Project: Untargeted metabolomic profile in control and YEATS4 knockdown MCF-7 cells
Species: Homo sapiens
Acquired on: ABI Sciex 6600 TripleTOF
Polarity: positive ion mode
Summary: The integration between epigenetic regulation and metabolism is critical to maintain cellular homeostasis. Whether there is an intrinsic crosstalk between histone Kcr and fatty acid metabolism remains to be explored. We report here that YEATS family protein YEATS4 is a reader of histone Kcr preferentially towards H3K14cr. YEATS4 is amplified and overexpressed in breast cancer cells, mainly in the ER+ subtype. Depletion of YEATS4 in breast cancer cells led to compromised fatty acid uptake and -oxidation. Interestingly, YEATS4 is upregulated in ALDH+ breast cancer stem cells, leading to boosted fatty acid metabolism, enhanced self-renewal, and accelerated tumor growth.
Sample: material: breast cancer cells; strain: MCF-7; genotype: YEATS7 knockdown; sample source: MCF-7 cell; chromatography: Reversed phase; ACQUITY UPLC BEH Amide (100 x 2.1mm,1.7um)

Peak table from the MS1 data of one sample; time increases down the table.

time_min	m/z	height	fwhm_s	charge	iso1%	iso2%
5.35	606.196	4.9e3	3	1	39	-
5.35	598.211	2.7e3	4	2	49	-
5.35	279.169	2.6e3	12	-	-	-
5.35	714.811	2.4e3	3	2	75	-
5.35	799.870	1.4e3	4	2	65	-
5.35	1173.434	1.3e3	4	1	56	-
5.36	587.218	1.2e4	3	2	54	-
5.36	184.079	7.9e3	12	1	7	-
5.36	502.126	7.1e3	4	1	26	10
5.36	1135.472	6.5e3	3	1	47	24
5.36	245.158	5.5e3	4	1	12	-
5.36	579.230	4.0e3	3	2	54	-
5.36	92.019	3.9e3	4	-	-	-
5.36	1028.418	3.1e3	3	-	-	-
5.36	386.129	2.8e3	3	-	-	-
5.36	558.094	2.6e3	3	1	24	19
5.36	438.193	2.6e3	3	-	-	-
5.36	375.113	2.5e3	10	1	22	-
5.36	234.142	2.4e3	3	-	-	-
5.36	160.102	2.2e3	10	-	-	-
5.36	446.152	1.8e3	5	1	25	-
5.36	213.132	1.7e3	9	-	-	-
5.36	703.822	1.7e3	4	2	62	-
5.36	369.227	1.6e3	4	1	27	-
5.36	494.294	1.6e3	4	-	-	-
5.36	485.195	1.4e3	3	-	-	-
5.36	81.047	1.3e3	17	-	-	-
5.36	936.495	1.3e3	4	1	53	-
5.38	68.051	1.0e4	3	-	-	-
5.38	175.125	9.0e3	5	-	-	-
5.38	156.081	4.7e3	5	-	-	-
5.38	1097.516	2.6e3	4	1	56	19
5.38	481.187	2.2e3	3	-	-	-
5.38	248.133	2.1e3	3	-	-	-
5.38	568.239	2.1e3	4	-	-	-
5.38	161.098	2.0e3	4	-	-	-
5.38	144.070	1.7e3	3	-	-	-
5.38	198.096	1.6e3	3	-	-	-
5.38	626.281	1.4e3	4	-	-	-
5.39	443.230	3.5e3	3	-	-	-
